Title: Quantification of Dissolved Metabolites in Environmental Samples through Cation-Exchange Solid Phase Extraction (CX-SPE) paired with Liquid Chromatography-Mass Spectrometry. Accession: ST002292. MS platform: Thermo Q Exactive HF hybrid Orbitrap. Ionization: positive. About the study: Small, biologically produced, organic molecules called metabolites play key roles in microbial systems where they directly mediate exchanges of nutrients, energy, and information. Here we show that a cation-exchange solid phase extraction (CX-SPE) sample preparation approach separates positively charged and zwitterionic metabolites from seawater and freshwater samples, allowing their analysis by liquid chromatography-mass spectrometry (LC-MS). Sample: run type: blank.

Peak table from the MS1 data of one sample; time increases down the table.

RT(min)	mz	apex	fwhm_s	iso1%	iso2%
20.09	78.998	1.7e4	13	-	-
20.09	102.075	1.7e4	27	-	-
20.09	151.097	1.6e4	52	-	-
20.09	144.024	1.5e4	6	-	-
20.09	97.051	1.5e4	14	-	-
20.11	406.888	1.6e4	48	-	-
20.11	178.058	1.5e4	22	-	-
20.12	107.061	1.6e4	27	-	-
20.14	291.096	1.8e4	56	-	-
20.14	498.847	1.8e4	8	-	-
20.16	137.082	1.6e4	28	-	-
20.16	447.347	1.5e4	11	-	-
20.16	440.875	1.5e4	6	-	-
20.17	339.929	2.4e4	92	-	-
20.17	353.917	1.6e4	9	-	-
20.17	88.059	1.6e4	19	-	-
20.19	223.014	3.2e4	339	-	-
20.19	97.065	1.5e4	33	-	-
20.20	431.892	1.7e4	49	-	-
20.20	297.926	1.7e4	60	-	-
20.20	317.935	1.5e4	24	-	-
20.20	282.926	1.5e4	28	-	-
20.22	121.019	3.2e4	19	-	-
20.22	471.884	2.8e4	7	-	-
20.22	359.921	2.0e4	105	-	-
20.22	115.095	1.5e4	13	-	-
20.22	224.128	1.5e4	33	-	-
20.24	207.998	1.6e4	31	-	-
20.24	240.931	1.6e4	24	-	-
20.27	454.859	1.9e4	44	-	-
20.27	352.931	1.4e4	7	-	-
20.30	336.953	1.6e4	12	-	-
20.32	294.931	4.8e4	232	-	-
20.32	170.118	1.8e4	50	-	-
20.32	88.022	1.8e4	151	-	-
20.32	274.960	1.7e4	15	-	-
20.33	124.044	4.8e4	235	-	-
20.33	293.005	4.4e4	112	-	-
20.33	121.019	3.3e4	4	-	-
20.33	241.991	2.7e4	120	-	-
20.33	222.946	2.6e4	268	-	-
20.33	453.873	2.2e4	91	-	-
20.33	259.964	2.0e4	26	-	-
20.33	262.939	1.9e4	138	-	-
20.33	442.864	1.6e4	39	-	-
20.33	175.998	1.6e4	27	-	-
20.33	139.050	1.5e4	13	-	-
20.33	114.055	1.5e4	16	-	-
20.35	416.872	3.8e4	183	-	-
20.35	300.910	3.4e4	131	-	-
20.35	198.017	3.1e4	19	-	-
20.35	242.945	1.6e4	60	-	-
20.35	440.876	1.6e4	18	-	-
20.35	76.076	1.4e4	7	-	-
20.36	284.921	2.1e4	81	-	-
20.36	124.076	1.9e4	126	-	-
20.36	382.885	1.9e4	102	-	-
20.36	258.981	1.9e4	76	-	-
20.38	139.075	1.6e4	10	-	-
20.38	94.546	1.5e4	17	-	-
20.41	165.071	2.3e4	121	-	-
20.43	223.981	6.1e4	372	-	-
20.43	142.052	3.4e4	170	-	-
20.43	460.862	2.5e4	161	-	-
20.43	353.917	2.2e4	22	-	-
20.43	301.958	2.1e4	98	-	-
20.44	228.951	1.5e4	11	-	-
20.44	117.103	1.4e4	27	-	-
20.46	304.946	3.0e4	122	-	-
20.46	285.229	1.7e4	59	-	-
20.46	139.062	1.6e4	12	-	-
20.46	573.821	1.6e4	16	-	-
20.48	91.095	2.0e4	18	-	-
20.49	178.058	1.7e4	14	-	-
20.51	352.921	3.0e4	19	-	-
20.51	474.268	1.7e4	13	-	-
20.51	477.873	1.7e4	27	-	-
20.51	127.062	1.5e4	6	-	-
20.51	226.122	1.5e4	8	-	-
20.52	200.005	2.4e4	64	-	-
20.52	95.044	1.6e4	16	-	-
20.52	143.082	1.6e4	28	-	-
20.52	176.140	1.6e4	24	-	-
20.52	526.834	1.5e4	69	-	-
20.52	240.931	1.5e4	10	-	-
20.54	94.046	9.3e4	517	-	-
20.57	96.958	1.6e4	22	-	-
20.57	355.947	1.5e4	24	-	-
20.59	560.822	1.6e4	18	-	-
20.59	235.965	1.5e4	22	-	-
20.59	122.060	1.4e4	6	-	-
20.60	121.019	3.9e4	17	-	-
20.60	219.971	1.7e4	8	-	-
20.60	92.071	1.6e4	20	-	-
20.62	195.983	3.7e4	326	-	-
20.62	120.037	1.6e4	35	-	-
20.65	186.046	1.8e4	142	-	-
20.65	656.809	1.7e4	47	-	-
20.65	76.076	1.4e4	7	-	-
20.67	101.026	1.6e4	14	-	-
20.68	196.967	8.4e4	330	-	-
20.68	415.915	2.6e4	245	-	-
20.68	416.922	2.3e4	94	-	-
20.68	300.898	1.9e4	42	-	-
20.68	175.998	1.5e4	16	-	-
20.70	166.065	9.3e4	392	-	-
20.70	112.062	8.9e4	15	-	-
20.70	180.964	5.4e4	258	-	-
20.70	360.953	2.1e4	247	-	-
20.70	85.051	2.0e4	18	-	-
20.70	273.146	2.0e4	26	-	-
20.70	476.840	1.7e4	18	-	-
20.70	375.904	1.7e4	11	-	-
20.70	348.962	1.5e4	10	-	-
20.70	365.207	1.5e4	19	-	-
20.72	120.056	3.8e4	16	-	-
20.72	107.061	2.5e4	20	-	-
20.72	106.066	1.6e4	12	-	-
20.72	136.076	1.5e4	26	-	-
20.73	70.041	2.4e4	24	-	-
20.75	137.071	1.5e4	19	-	-
20.76	73.065	1.5e4	10	-	-
20.78	200.951	1.0e5	231	-	-
20.78	272.143	9.4e4	287	-	-
20.78	338.895	5.7e4	260	-	-
20.78	166.046	3.0e4	210	-	-
20.78	223.993	2.6e4	157	-	-
20.78	406.888	1.8e4	11	-	-
20.78	181.987	1.6e4	11	-	-
20.78	181.982	1.5e4	20	-	-
20.79	120.043	4.7e4	162	-	-
20.79	315.095	3.5e4	62	-	-
20.79	103.095	1.7e4	18	-	-
20.81	162.045	3.2e4	279	-	-
20.81	257.150	1.5e4	45	-	-
20.81	176.140	1.5e4	11	-	-
20.83	152.047	1.6e4	33	-	-
20.84	139.050	1.6e4	16	-	-
20.86	109.102	1.7e4	63	-	-
20.86	207.998	1.4e4	14	-	-
20.87	134.071	1.9e4	135	-	-
20.87	458.025	1.7e4	69	-	-
20.87	235.965	1.6e4	17	-	-
20.89	184.066	3.2e4	256	-	-
20.89	113.046	1.6e4	19	-	-
20.89	101.080	1.4e4	35	-	-
20.91	278.928	7.2e4	245	-	-
20.91	240.943	3.0e4	208	-	-
20.91	103.017	2.3e4	158	-	-
20.91	160.066	2.1e4	11	-	-
20.91	95.044	1.9e4	22	-	-
20.91	317.935	1.8e4	35	-	-
20.91	83.015	1.5e4	11	-	-
20.91	178.058	1.5e4	12	-	-
20.92	174.985	2.1e4	135	-	-
20.95	175.981	1.8e4	53	-	-
20.95	403.938	1.6e4	5	-	-
20.95	228.105	1.5e4	9	-	-
20.95	151.097	1.5e4	31	-	-
20.95	128.071	1.4e4	17	-	-
20.97	203.994	6.4e4	204	-	-
20.97	300.898	1.9e4	11	-	-
20.97	198.149	1.9e4	97	-	-
20.97	101.026	1.6e4	10	-	-
20.99	334.961	1.9e4	37	-	-
20.99	316.926	1.9e4	68	-	-
20.99	449.904	1.8e4	91	-	-
20.99	551.841	1.5e4	10	-	-
21.00	199.998	5.7e4	371	-	-
21.00	121.019	3.5e4	20	-	-
21.00	150.103	1.5e4	14	-	-
21.00	405.200	1.5e4	10	-	-
21.02	160.016	9.7e4	219	-	-
21.03	174.013	3.2e4	131	-	-
21.03	297.926	1.7e4	42	-	-
21.03	134.071	1.6e4	19	-	-
21.07	138.964	2.4e4	276	-	-
21.07	104.107	1.5e4	15	-	-
21.08	181.040	2.2e4	169	-	-
21.08	89.060	1.7e4	7	-	-
21.10	298.915	2.8e4	39	-	-
21.10	122.028	1.5e4	17	-	-
21.11	315.971	5.3e4	257	-	-
21.11	199.014	3.6e4	339	-	-
21.11	95.044	1.9e4	14	-	-
21.11	230.085	1.8e4	10	-	-
21.11	144.024	1.7e4	63	-	-
21.11	163.075	1.7e4	60	-	-
21.11	142.086	1.6e4	33	-	-
21.14	299.957	1.9e4	25	-	-
21.14	447.347	1.6e4	15	-	-
21.16	144.037	5.5e4	310	-	-
21.16	175.001	2.3e4	214	-	-
21.16	315.929	1.7e4	159	-	-
21.16	406.888	1.7e4	6	-	-
21.18	201.030	4.6e4	193	-	-
21.18	282.926	1.6e4	33	-	-
21.18	239.139	1.6e4	19	-	-
21.19	199.000	6.9e4	380	-	-
21.19	319.968	2.5e4	52	-	-
